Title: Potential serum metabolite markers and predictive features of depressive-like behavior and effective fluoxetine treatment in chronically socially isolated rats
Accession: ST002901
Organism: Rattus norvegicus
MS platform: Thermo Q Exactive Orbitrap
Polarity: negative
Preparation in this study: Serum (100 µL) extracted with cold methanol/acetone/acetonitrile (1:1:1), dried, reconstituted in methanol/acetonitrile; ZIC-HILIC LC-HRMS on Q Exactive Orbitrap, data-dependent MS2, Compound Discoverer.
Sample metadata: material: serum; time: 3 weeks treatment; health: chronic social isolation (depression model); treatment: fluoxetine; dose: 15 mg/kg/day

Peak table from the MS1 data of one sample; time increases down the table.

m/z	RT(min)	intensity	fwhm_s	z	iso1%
414.2133	1.35	1.8e5	10	-	-
145.0880	1.35	1.5e5	21	-	-
60.2457	1.35	1.3e5	14	-	-
183.1033	1.35	1.2e5	17	-	-
225.1138	1.35	1.1e5	14	-	-
430.2077	1.35	1.0e5	14	-	-
251.0923	1.35	1.0e5	17	-	-
199.0981	1.35	9.6e4	10	-	-
377.2332	1.35	8.3e4	14	-	-
352.2211	1.35	6.3e4	14	-	-
122.0260	1.35	5.2e4	14	-	-
405.2641	1.35	5.0e4	14	-	-
403.1889	1.35	4.5e4	14	-	-
204.0305	1.35	4.1e4	14	-	-
63.9925	1.35	2.8e4	21	-	-
367.2123	1.41	2.0e5	14	-	-
127.0412	1.41	1.8e5	17	-	-
147.0461	1.41	1.6e5	20	-	-
375.2174	1.41	1.3e5	10	-	-
197.0824	1.41	8.3e4	10	-	-
152.0362	1.41	5.7e4	14	-	-
353.2334	1.41	4.6e4	10	-	-
79.9561	1.52	4.7e5	13	-	-
132.8690	1.52	4.2e5	20	-	-
144.0676	1.52	3.7e5	13	-	-
159.0672	1.52	3.6e5	16	-	-
121.0307	1.52	3.3e5	23	-	-
134.8663	1.52	1.7e5	23	-	-
136.8643	1.52	1.1e5	33	-	-
163.0410	1.57	2.3e5	13	-	-
128.0365	1.57	2.3e5	16	-	-
156.0677	1.57	2.0e5	13	-	-
143.0360	1.57	1.7e5	19	-	-
171.0670	1.57	1.6e5	23	-	-
162.8949	1.63	3.1e5	19	-	-
120.9024	1.63	3.0e5	16	-	-
126.9371	1.63	2.6e5	36	-	-
160.8977	1.63	2.6e5	23	-	-
212.0028	1.63	2.1e5	13	-	-
387.1007	1.63	1.5e5	19	-	-
443.2577	1.63	5.9e4	23	-	-
245.0486	1.68	3.9e5	13	-	-
85.0299	1.68	2.2e5	23	-	-
89.0017	1.73	3.7e5	23	-	-
225.0442	1.73	3.4e5	10	-	-
147.0132	1.73	1.2e5	13	-	-
329.0695	1.79	3.0e5	10	-	-
188.9503	1.79	2.1e5	29	-	-
89.0372	1.79	1.3e5	13	-	-
231.0681	1.79	8.9e4	13	-	-
83.0255	1.79	8.1e4	26	-	-
115.9221	1.79	6.3e4	13	-	-
134.9768	1.79	6.0e4	10	-	-
325.0038	1.79	4.5e4	29	-	-
389.0910	1.84	3.1e5	13	-	-
337.0386	1.84	2.3e5	13	-	-
134.8959	1.84	1.9e5	36	-	-
100.9345	1.84	1.6e5	43	-	-
216.0879	1.84	1.3e5	10	-	-
101.0255	1.84	1.3e5	13	-	-
469.2238	1.84	9.9e4	10	-	-
243.9680	1.84	6.6e4	13	-	-
471.2412	1.84	4.6e4	16	-	-
255.9921	1.90	1.5e5	13	-	-
135.0311	1.90	1.0e5	26	-	-
164.9871	1.90	7.2e4	10	-	-
157.0128	1.90	5.0e4	13	-	-
177.0235	1.95	1.2e5	13	-	-
243.0331	2.01	4.3e5	13	-	-
73.0283	2.01	4.0e5	20	-	-
429.1947	2.01	3.4e5	16	1	24
192.9817	2.01	2.9e5	16	-	-
152.9873	2.01	2.5e5	10	-	-
324.0003	2.01	2.4e5	36	-	-
231.0334	2.01	2.1e5	13	-	-
89.0019	2.01	2.0e5	23	-	-
247.0281	2.01	1.8e5	20	-	-
274.0388	2.01	1.3e5	13	-	-
191.0028	2.01	1.1e5	16	-	-
373.1323	2.01	1.1e5	13	-	-
289.0384	2.01	9.9e4	13	-	-
155.8752	2.01	8.7e4	23	-	-
73.0460	2.01	8.2e4	13	-	-
150.9989	2.01	6.5e4	20	-	-
73.0264	2.01	5.7e4	10	-	-
293.0157	2.01	5.3e4	16	-	-
257.0279	2.06	4.6e5	16	-	-
216.9448	2.06	4.0e5	13	-	-
91.0043	2.06	3.8e5	75	-	-
172.9554	2.06	2.8e5	13	-	-
236.0963	2.06	1.8e5	16	-	-
885.5499	2.06	8.7e4	29	1	43
169.0491	2.06	5.5e4	10	-	-
304.0494	2.06	3.4e4	13	-	-
273.0018	2.12	2.4e4	13	-	-
250.0721	2.17	2.7e5	13	-	-
309.0073	2.17	8.2e4	13	-	-
653.3011	2.17	6.5e4	10	-	-
201.9976	2.17	6.4e4	20	-	-
180.8796	2.22	4.1e5	19	-	-
74.0248	2.22	2.0e5	10	-	-
464.3012	2.22	1.4e5	10	-	-
197.8085	2.22	1.0e5	49	-	-
190.0364	2.22	9.0e4	20	-	-
162.0239	2.22	6.9e4	10	-	-
199.8056	2.22	6.0e4	33	-	-
96.9610	2.28	1.2e5	13	-	-
248.0235	2.28	4.4e4	17	-	-
309.1375	2.28	2.8e4	27	-	-
279.0720	2.33	2.4e5	10	-	-
144.0312	2.33	9.1e4	13	-	-
99.0461	2.33	8.5e4	10	-	-
224.0417	2.33	1.9e4	17	-	-
135.0464	2.39	4.5e5	10	-	-
134.8959	2.39	2.9e5	40	-	-
276.0181	2.39	1.4e5	10	-	-
136.8928	2.39	7.8e4	36	-	-
195.8114	2.39	7.3e4	43	-	-
385.0912	2.39	6.4e4	13	-	-
190.0517	2.39	4.9e4	17	-	-
201.0387	2.39	2.7e4	20	-	-
206.9971	2.39	1.5e4	16	-	-
217.0528	2.44	5.2e5	10	-	-
349.0022	2.44	3.1e5	13	-	-
238.9692	2.44	2.7e5	13	-	-
251.0596	2.44	1.9e5	13	-	-
215.1043	2.44	1.8e5	17	-	-
311.0230	2.44	1.7e5	13	-	-
215.9975	2.44	8.5e4	13	-	-
116.0519	2.44	7.8e4	20	-	-
209.0672	2.44	4.8e4	17	-	-
239.0597	2.44	3.9e4	13	-	-
157.0127	2.44	3.1e4	36	-	-
187.0426	2.50	3.2e5	27	1	5
253.0177	2.50	2.4e5	13	-	-
119.0361	2.50	1.6e5	10	-	-
202.0728	2.50	1.2e5	13	-	-
89.0483	2.50	1.1e5	20	-	-
108.0467	2.50	1.0e5	17	-	-
363.0755	2.50	9.4e4	13	-	-
259.1298	2.50	7.6e4	13	-	-
190.9663	2.50	4.5e4	10	-	-
249.0075	2.50	4.2e4	13	-	-
330.0287	2.50	3.4e4	13	-	-
160.8430	2.50	3.0e4	36	-	-
140.0364	2.50	2.5e4	46	-	-
118.0605	2.50	2.0e4	49	-	-
635.4530	2.55	3.1e5	17	1	40
698.4486	2.55	5.0e4	13	-	-
262.9867	2.55	4.7e4	17	-	-
220.0653	2.55	4.1e4	13	-	-
356.1538	2.55	3.1e4	20	-	-
138.0319	2.55	3.1e4	30	-	-
210.0235	2.61	4.2e5	13	-	-
218.0132	2.61	2.1e5	13	-	-
102.0207	2.61	1.6e5	27	-	-
670.4171	2.61	1.4e5	17	-	-
496.2737	2.61	1.3e5	33	-	-
229.0176	2.61	6.8e4	23	-	-
645.3955	2.61	4.9e4	17	-	-
633.4375	2.61	4.5e4	13	-	-
148.9923	2.61	2.1e4	13	-	-
154.9971	2.61	1.9e4	23	-	-
233.0127	2.67	4.6e5	17	-	-
317.0987	2.67	3.7e5	10	-	-
290.0629	2.67	2.6e5	13	-	-
265.0409	2.67	2.6e5	13	-	-
315.0833	2.67	2.5e5	13	-	-
605.4057	2.67	1.4e5	17	1	44
111.0214	2.67	8.7e4	17	-	-
697.4180	2.67	7.5e4	13	-	-
204.0881	2.67	6.1e4	30	-	-
184.0621	2.67	6.1e4	17	-	-
345.1013	2.67	2.8e4	13	-	-
137.8931	2.67	1.3e4	27	-	-
173.0827	2.67	1.1e4	17	-	-
642.3860	2.72	5.2e5	13	1	34
142.0519	2.72	3.2e5	20	1	7
64.3788	2.72	2.8e5	13	-	-
745.4205	2.72	2.7e5	13	-	-
785.3795	2.72	1.6e5	13	-	-
389.2180	2.72	4.5e4	10	-	-
160.0083	2.72	3.3e4	13	-	-
700.4358	2.72	2.8e4	13	-	-
172.0413	2.72	2.5e4	40	-	-
187.0078	2.72	2.4e4	46	-	-
120.0394	2.78	5.1e5	10	-	-
91.0042	2.78	4.9e5	29	-	-
217.0179	2.78	4.8e5	16	1	12
189.0582	2.78	4.1e5	13	-	-
615.3671	2.78	4.0e5	17	1	36
577.3744	2.78	3.5e5	13	1	33
242.0130	2.78	3.1e5	13	-	-
252.0877	2.78	2.6e5	13	-	-
102.0571	2.78	1.8e5	10	-	-
177.0412	2.78	1.4e5	13	-	-
155.8752	2.78	1.3e5	20	-	-
72.9932	2.78	1.3e5	36	-	-
145.0517	2.78	1.2e5	23	-	-
133.0155	2.78	1.2e5	36	-	-
151.0410	2.78	1.1e5	33	-	-
168.0674	2.78	1.0e5	16	-	-
105.0205	2.78	9.8e4	26	-	-
174.0778	2.78	9.8e4	16	-	-
157.8731	2.78	8.9e4	13	-	-
201.0233	2.78	8.8e4	20	-	-
203.0568	2.78	7.6e4	36	-	-
80.9655	2.78	6.9e4	26	-	-
240.9789	2.78	6.8e4	13	-	-
232.0005	2.78	6.0e4	36	-	-
205.0722	2.78	5.9e4	16	-	-
172.9921	2.78	5.4e4	20	-	-
306.9949	2.78	5.0e4	13	-	-
225.0619	2.78	4.5e4	20	-	-
321.0103	2.78	4.4e4	13	-	-
159.0672	2.78	4.1e4	40	-	-
271.1298	2.78	3.9e4	13	-	-
119.0265	2.78	2.5e4	29	-	-
290.0339	2.78	2.1e4	13	-	-
127.0161	2.78	1.7e4	30	-	-
243.0640	2.83	2.6e5	13	-	-
587.3354	2.83	2.0e5	13	-	-
219.0684	2.83	1.7e5	10	-	-
806.4163	2.83	1.6e5	13	-	-
253.0927	2.83	1.5e5	16	-	-
202.0728	2.83	1.5e5	13	-	-
503.0837	2.83	1.4e5	13	-	-
161.0229	2.83	1.3e5	13	-	-
234.0620	2.83	1.1e5	16	-	-
549.3429	2.83	9.0e4	13	-	-
134.8663	2.83	8.9e4	49	-	-
853.4055	2.83	4.7e4	13	-	-
398.1009	2.83	2.8e4	13	-	-
158.0468	2.83	2.5e4	16	-	-
188.9870	2.83	2.4e4	23	-	-
164.8918	2.83	2.0e4	69	-	-
99.0097	2.83	1.8e4	16	-	-
189.0776	2.83	1.7e4	33	-	-
347.1168	2.89	4.3e5	16	1	17
494.2577	2.89	4.1e5	13	1	29
680.4019	2.89	2.9e5	13	-	-
208.0654	2.89	2.5e5	16	-	-
564.0792	2.89	2.3e5	13	-	-
611.0690	2.89	2.0e5	13	-	-
778.3846	2.89	1.6e5	13	1	51
708.4331	2.89	1.6e5	13	-	-
254.0128	2.89	1.1e5	13	-	-
247.0280	2.89	1.1e5	13	-	-
146.0622	2.89	1.0e5	23	-	-
169.0184	2.89	5.9e4	13	-	-
352.1223	2.89	4.0e4	13	-	-
120.0467	2.89	3.6e4	16	-	-
128.0529	2.89	2.4e4	16	-	-
143.0723	2.89	1.7e4	43	-	-
467.0220	2.94	3.8e5	13	-	-
134.0385	2.94	3.5e5	16	-	-
163.0410	2.94	3.1e5	16	1	12
456.0603	2.94	2.9e5	13	-	-
133.0307	2.94	2.2e5	16	-	-
279.0597	2.94	2.1e5	19	-	-
164.0130	2.94	1.7e5	23	-	-
484.0008	2.94	1.5e5	13	-	-
593.3442	2.94	1.5e5	10	-	-
129.0336	2.94	1.2e5	13	-	-
131.0387	2.94	1.1e5	16	-	-
108.0467	2.94	8.1e4	19	-	-
523.3273	2.94	7.7e4	13	1	52
153.0204	2.94	7.4e4	26	-	-
292.1222	2.94	5.4e4	20	-	-
68.2531	2.94	4.6e4	13	-	-
371.1344	2.94	3.9e4	16	-	-
149.0617	2.94	3.8e4	13	-	-
424.0318	2.94	3.2e4	13	-	-
232.9762	2.94	3.0e4	13	-	-
196.0231	2.94	2.5e4	19	-	-
223.0651	2.94	2.2e4	35	-	-
258.0079	2.99	5.0e5	13	-	-
187.0255	2.99	2.6e5	13	-	-
128.0316	2.99	2.1e5	13	-	-
162.0570	2.99	2.0e5	19	-	-
227.9610	2.99	1.9e5	16	-	-
132.8690	2.99	1.7e5	39	-	-
147.0307	2.99	1.7e5	13	-	-
128.0326	2.99	1.2e5	16	-	-
188.9503	2.99	1.1e5	56	-	-
128.0302	2.99	7.8e4	16	-	-
218.0674	2.99	7.6e4	19	-	-
188.0572	2.99	7.1e4	16	-	-
166.0099	2.99	5.7e4	19	-	-
136.8641	2.99	4.9e4	46	-	-
191.0316	2.99	4.3e4	19	-	-
128.0447	2.99	4.2e4	16	-	-
362.1639	2.99	3.8e4	13	-	-
185.9946	2.99	3.5e4	19	-	-
487.2367	2.99	3.2e4	16	-	-
265.0753	2.99	3.2e4	13	-	-
101.9348	2.99	3.0e4	42	-	-
133.0470	2.99	3.0e4	13	-	-
143.0360	2.99	2.8e4	26	-	-
216.0514	2.99	2.5e4	16	-	-
305.1239	2.99	2.0e4	23	-	-
174.0415	2.99	1.9e4	13	-	-
414.1132	2.99	1.8e4	16	-	-
315.0478	3.05	3.1e5	13	-	-
164.0518	3.05	2.5e5	13	-	-
190.0728	3.05	1.8e5	13	-	-
136.9925	3.05	9.7e4	13	-	-
363.1659	3.05	8.7e4	16	-	-
243.9680	3.05	5.7e4	65	-	-
194.0133	3.05	5.4e4	13	-	-
412.1168	3.05	4.4e4	29	-	-
246.0983	3.05	3.8e4	10	-	-
364.9970	3.05	3.8e4	16	-	-
237.0442	3.05	3.4e4	13	-	-
228.9848	3.05	3.2e4	16	-	-
231.0875	3.05	2.7e4	29	-	-
217.0594	3.05	1.6e4	22	-	-
240.0338	3.10	2.7e5	13	-	-
230.0130	3.10	1.5e5	16	-	-
173.0099	3.10	1.4e5	16	-	-
486.0168	3.10	1.2e5	13	-	-
248.0775	3.10	8.3e4	26	-	-
197.0130	3.10	6.7e4	16	-	-
275.0228	3.10	6.2e4	16	-	-
270.0592	3.10	5.6e4	22	-	-
213.0136	3.10	4.5e4	19	-	-
111.0101	3.10	2.6e4	22	-	-
228.0341	3.15	8.2e4	16	-	-
201.0887	3.15	7.7e4	19	-	-
246.0666	3.15	6.8e4	22	-	-
431.2105	3.15	6.7e4	19	-	-
155.0128	3.15	4.1e4	16	-	-
428.0658	3.15	3.8e4	16	-	-
218.9604	3.15	3.1e4	22	-	-
104.0081	3.15	2.6e4	16	-	-
233.1549	3.15	1.4e4	26	-	-
239.0775	3.21	2.5e5	19	-	-
247.0630	3.21	2.4e5	22	-	-
491.0324	3.21	1.9e5	13	-	-
266.9943	3.21	1.2e5	16	-	-
133.9929	3.21	1.2e5	13	-	-
513.0139	3.21	1.2e5	13	-	-
165.0565	3.21	6.6e4	19	-	-
287.0227	3.21	6.5e4	19	-	-
324.9690	3.21	6.1e4	13	-	-
508.0588	3.21	3.8e4	13	-	-
261.0590	3.21	2.9e4	13	-	-
204.0129	3.21	2.7e4	13	-	-
282.9360	3.21	2.6e4	16	-	-
61.2542	3.21	2.6e4	13	-	-
112.9729	3.26	8.2e4	13	-	-
489.0166	3.26	7.3e4	13	-	-
445.1136	3.26	5.6e4	13	-	-
510.9981	3.26	3.9e4	13	-	-
162.8400	3.26	2.2e4	16	-	-
417.1400	3.31	9.5e4	13	-	-
595.2030	3.31	8.7e4	13	-	-
333.0743	3.31	5.3e4	13	-	-
280.9389	3.31	1.7e4	16	-	-
316.7388	3.37	1.8e5	13	-	-
318.7370	3.37	6.9e4	13	-	-
163.0410	3.42	2.2e5	29	-	-
71.0138	3.42	1.2e5	26	-	-
230.9973	3.47	5.2e5	16	-	-
152.0125	3.47	4.6e5	16	-	-
119.0398	3.47	4.4e5	19	-	-
498.2891	3.47	4.4e5	16	1	41
91.0043	3.47	4.1e5	51	-	-
101.0255	3.47	3.6e5	16	-	-
165.0235	3.47	3.5e5	16	-	-
134.0503	3.47	3.4e5	19	-	-
229.0390	3.47	3.3e5	13	-	-
164.0363	3.47	3.3e5	13	-	-
149.0464	3.47	3.0e5	19	-	-
146.0622	3.47	3.0e5	13	-	-
119.0310	3.47	2.8e5	22	-	-
201.0229	3.47	2.8e5	13	-	-
164.0518	3.47	2.7e5	10	-	-
133.0155	3.47	2.6e5	16	-	-
89.0479	3.47	2.4e5	26	-	-
83.0255	3.47	1.9e5	16	-	-
311.1685	3.47	1.9e5	10	-	-
89.0160	3.47	1.8e5	16	-	-
403.1971	3.47	1.8e5	13	-	-
119.0420	3.47	1.7e5	22	-	-
203.0568	3.47	1.7e5	22	-	-
108.0229	3.47	1.5e5	16	-	-
89.0354	3.47	1.4e5	19	-	-
173.0463	3.47	1.2e5	22	-	-
177.0776	3.47	1.1e5	10	-	-
144.9245	3.47	1.0e5	77	-	-
105.0205	3.47	8.6e4	22	-	-
205.0722	3.47	8.6e4	16	-	-
63.9925	3.47	8.4e4	22	-	-
140.0728	3.47	7.8e4	10	-	-
140.9873	3.47	7.7e4	26	-	-
138.0209	3.47	6.5e4	26	-	-
162.9834	3.47	6.0e4	35	-	-
181.0515	3.53	4.7e5	13	-	-
79.9566	3.53	4.6e5	16	-	-
